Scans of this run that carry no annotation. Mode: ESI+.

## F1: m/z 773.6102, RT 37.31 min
strong (>30%): 207.0375 221.0787 222.0831 756.5953 773.6059
medium (5-30%): 208.0358 369.1182
weak (<5%): 295.1054

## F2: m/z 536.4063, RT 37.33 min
strong (>30%): 281.0546 326.9642 415.0368
medium (5-30%): 147.0656 207.0342 265.0242 341.0107 503.0878 503.1186 519.1458

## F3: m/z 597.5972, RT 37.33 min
strong (>30%): 597.5905
medium (5-30%): 283.2563 311.2935 312.2964 312.3160 312.3299 313.3344

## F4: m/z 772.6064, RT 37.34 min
strong (>30%): 221.0824 755.5509 755.6152
medium (5-30%): 73.0474 177.1123 281.0566 369.1128
weak (<5%): 207.0305 256.8207

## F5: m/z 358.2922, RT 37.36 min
strong (>30%): 341.0825
medium (5-30%): 80.9462

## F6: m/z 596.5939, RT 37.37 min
strong (>30%): 596.5922
medium (5-30%): 311.2941 312.3233
weak (<5%): 70.0666 80.9498 283.2528 311.3279 330.3338 340.3484 340.3642

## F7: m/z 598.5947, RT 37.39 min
strong (>30%): 598.5932
medium (5-30%): 313.3168 356.3048 356.3212 360.3570 580.5369 580.5828
weak (<5%): 118.0857 284.2618 360.3297

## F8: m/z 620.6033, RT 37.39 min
strong (>30%): 282.2784 575.5569
medium (5-30%): 80.9461 81.0699 575.5294

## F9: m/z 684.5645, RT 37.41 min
strong (>30%): 341.0147 355.0667 429.0898
medium (5-30%): 207.0288 221.0813 267.0031 281.0492 400.9892 411.3095 667.5508

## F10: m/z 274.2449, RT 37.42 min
strong (>30%): 201.0447 256.2634
medium (5-30%): 57.0716 70.0672 77.0403 173.0507 183.0387 230.2505
weak (<5%): 88.0779 171.0370

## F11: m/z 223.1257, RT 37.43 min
strong (>30%): 191.0015 207.0290
medium (5-30%): 118.9947 149.0186 149.0292 163.0783
weak (<5%): 91.0492

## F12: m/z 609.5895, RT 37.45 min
strong (>30%): 266.9966 282.2761 310.3084 355.0646 371.3704
medium (5-30%): 221.0928 281.0552 283.2907 353.3491 609.5894

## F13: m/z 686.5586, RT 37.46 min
strong (>30%): 341.0191 342.0104 343.0188 357.0659 429.0769 430.0981 431.0820 686.5504
medium (5-30%): 223.0875 669.5341

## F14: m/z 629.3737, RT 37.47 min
strong (>30%): 629.3691
medium (5-30%): 404.1336 405.1275 516.2414 517.2531
weak (<5%): 134.0596 136.0360 137.0373 248.1592 404.1144

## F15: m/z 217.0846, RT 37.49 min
strong (>30%): 55.0607 73.0492 80.9487 83.0477 126.0912 199.1208
medium (5-30%): 77.0396 199.1138

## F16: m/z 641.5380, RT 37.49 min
strong (>30%): 624.5131 641.5319
medium (5-30%): 90.0652 342.3591
weak (<5%): 133.0862

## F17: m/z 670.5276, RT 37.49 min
strong (>30%): 283.2626 311.2765 385.2892 411.3120 425.3121 425.3284 523.4553
medium (5-30%): 83.0876 397.2902

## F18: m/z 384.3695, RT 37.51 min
strong (>30%): 338.3428
medium (5-30%): 69.0714 83.0894 93.0680 114.0951 151.1470 303.3016 321.3209
weak (<5%): 55.0593 57.0718

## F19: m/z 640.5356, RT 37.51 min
strong (>30%): 623.5161
medium (5-30%): 89.0611 283.2697
weak (<5%): 385.3669

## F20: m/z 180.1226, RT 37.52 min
strong (>30%): 152.0614
medium (5-30%): 70.0666 127.0576 134.0967 151.0551 178.0650
weak (<5%): 151.0476

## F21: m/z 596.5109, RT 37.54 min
strong (>30%): 311.2937 312.3278 596.5038
medium (5-30%): 89.0617 283.2645 312.3119 330.3293 579.4572 579.4779 579.5086

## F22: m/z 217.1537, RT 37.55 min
strong (>30%): 80.9503 199.1158 217.1569
medium (5-30%): 70.0660 71.0541 79.0534 127.0907 139.0143 161.1466 171.0951

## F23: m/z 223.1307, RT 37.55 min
strong (>30%): 121.0313 149.0231 191.0026 207.0310
medium (5-30%): 65.0397 119.0013 133.0097 160.9578 162.9784 207.0413

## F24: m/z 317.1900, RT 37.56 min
strong (>30%): 281.2657 317.1872
medium (5-30%): 80.9503 256.2642 299.2859

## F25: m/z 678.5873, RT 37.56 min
strong (>30%): 444.6505 660.5513

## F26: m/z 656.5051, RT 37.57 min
strong (>30%): 400.3472 400.3577 638.5734 638.5937
medium (5-30%): 411.3037
weak (<5%): 80.9487 100.0751

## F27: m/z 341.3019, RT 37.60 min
strong (>30%): 152.0630 229.0303
medium (5-30%): 77.0406 165.0721 168.0600 182.0664 215.0262
weak (<5%): 91.0519

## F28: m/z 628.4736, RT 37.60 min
strong (>30%): 404.1209 516.2532
medium (5-30%): 134.0562 136.0397 248.1689 516.2262

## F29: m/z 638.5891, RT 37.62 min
strong (>30%): 638.5911
medium (5-30%): 256.8179 282.2772 283.2544 339.3015 593.5962
weak (<5%): 204.0619 283.2689 311.2975 636.5438

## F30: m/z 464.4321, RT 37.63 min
strong (>30%): 80.9449 195.1217 447.3862
medium (5-30%): 89.0671 177.1086 447.4109 447.4295

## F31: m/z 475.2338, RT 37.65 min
strong (>30%): 355.1470 475.2310
medium (5-30%): 134.0973 325.1240 338.1180 339.1157 341.1300 355.1302 457.2126 458.1989

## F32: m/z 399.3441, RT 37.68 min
strong (>30%): 55.0583 101.0637 111.0466 145.0979 175.0197
medium (5-30%): 71.0868

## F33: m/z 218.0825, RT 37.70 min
strong (>30%): 200.1270
medium (5-30%): 70.0670 84.0824 128.1050 156.1001 182.1196
weak (<5%): 82.0637 152.1055 154.0917 200.2041

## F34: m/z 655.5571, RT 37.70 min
strong (>30%): 399.3556 637.5826
medium (5-30%): 100.0771 282.2752 338.3061 356.3108
weak (<5%): 283.2631 300.2845 594.5351 594.5668

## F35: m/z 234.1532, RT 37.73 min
strong (>30%): 216.1184
medium (5-30%): 84.0835 198.1143
weak (<5%): 135.1126

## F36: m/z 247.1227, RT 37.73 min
strong (>30%): 124.0861
medium (5-30%): 66.0351 83.0613 148.0853
weak (<5%): 165.1128

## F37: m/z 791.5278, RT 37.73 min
strong (>30%): 791.5161
medium (5-30%): 537.3056
weak (<5%): 509.2524 509.2747

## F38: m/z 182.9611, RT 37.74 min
strong (>30%): 98.9847 115.0535 140.0479 168.0673
medium (5-30%): 56.9485 77.0399 80.9741 89.0374 142.0621 154.0636

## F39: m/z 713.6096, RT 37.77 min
strong (>30%): 440.3247 713.6074
medium (5-30%): 80.9505 426.3122

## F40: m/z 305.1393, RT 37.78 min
strong (>30%): 91.0556 193.0138 305.1368
medium (5-30%): 58.0707 92.0571 128.0605 212.2383
weak (<5%): 58.0653

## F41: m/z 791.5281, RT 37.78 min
strong (>30%): 791.5394
medium (5-30%): 509.2753
weak (<5%): 537.2824

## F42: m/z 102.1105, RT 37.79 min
strong (>30%): 58.0669
medium (5-30%): 72.0795 74.0964
weak (<5%): 56.0509

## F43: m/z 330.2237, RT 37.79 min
strong (>30%): 207.1285 312.3380
medium (5-30%): 98.9821

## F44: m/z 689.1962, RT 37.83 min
strong (>30%): 432.1046 569.3813
medium (5-30%): 269.9917 343.0307 344.0142

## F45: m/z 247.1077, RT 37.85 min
strong (>30%): 124.0860
medium (5-30%): 66.0355 83.0617 107.0633 148.0871 165.1112 189.1142
weak (<5%): 229.1014

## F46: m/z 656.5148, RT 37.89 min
strong (>30%): 400.3602 638.5997
medium (5-30%): 100.0727 339.2969 399.3670 467.3757
weak (<5%): 523.4562

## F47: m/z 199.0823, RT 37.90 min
strong (>30%): 181.1114
medium (5-30%): 55.0567 80.9486 82.9447 123.0359 153.0860 199.0789
weak (<5%): 95.0581

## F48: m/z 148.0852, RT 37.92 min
strong (>30%): 61.9327 64.0206 77.0423 80.0516 102.9553 105.0734 118.0635 132.0788 133.0874 148.0845

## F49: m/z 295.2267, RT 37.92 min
strong (>30%): 152.0641 199.0279 201.0421 208.0985
medium (5-30%): 59.0553 133.0626 213.1049

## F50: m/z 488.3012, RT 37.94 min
strong (>30%): 80.9469 119.0834 196.8639 198.8663 359.2296 447.0520
medium (5-30%): 72.0857 121.0625 314.7845 359.2162

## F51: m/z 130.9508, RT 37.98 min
strong (>30%): 51.0245 77.0406 103.0534
medium (5-30%): 50.0188 57.0710 57.9370 78.0441 84.0469 85.0417 128.0464

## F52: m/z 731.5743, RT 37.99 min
strong (>30%): 413.0242 731.5735

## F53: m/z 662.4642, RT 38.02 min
strong (>30%): 662.4610
medium (5-30%): 283.2495 283.2667 490.3560
weak (<5%): 254.8227 255.2285 255.2444 256.8184 405.2353 406.2388

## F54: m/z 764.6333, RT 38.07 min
strong (>30%): 236.1414 500.3827 690.5388
medium (5-30%): 102.1281 314.7851 420.8179 465.3579 550.6105

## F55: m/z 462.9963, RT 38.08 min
strong (>30%): 462.9949
medium (5-30%): 198.2187
weak (<5%): 80.9461

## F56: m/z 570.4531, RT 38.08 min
strong (>30%): 133.0813 371.2300
medium (5-30%): 327.1925

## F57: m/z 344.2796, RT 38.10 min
strong (>30%): 80.9500 89.0616 283.2657 326.2807 327.0782
medium (5-30%): 81.0768 82.9487 133.0863 133.1010 153.0695

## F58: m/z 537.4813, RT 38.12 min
strong (>30%): 147.0652 281.0484 282.0495 326.9691 342.0193 416.0376 504.0990 537.4802
medium (5-30%): 282.2926 327.9594

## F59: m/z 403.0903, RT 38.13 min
strong (>30%): 259.1535 403.0960
medium (5-30%): 69.0045 139.0048 157.0073 185.0818 295.0906 296.0754 313.0930 313.1005

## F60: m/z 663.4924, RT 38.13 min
strong (>30%): 383.1358 439.2026 495.2433 495.2745 607.3809
medium (5-30%): 439.2281 551.2970 551.3162 551.3483

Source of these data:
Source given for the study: vinegar
Acquired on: Agilent 5977B,  TripleTOF5600
Run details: material: commercial vinegar
Study: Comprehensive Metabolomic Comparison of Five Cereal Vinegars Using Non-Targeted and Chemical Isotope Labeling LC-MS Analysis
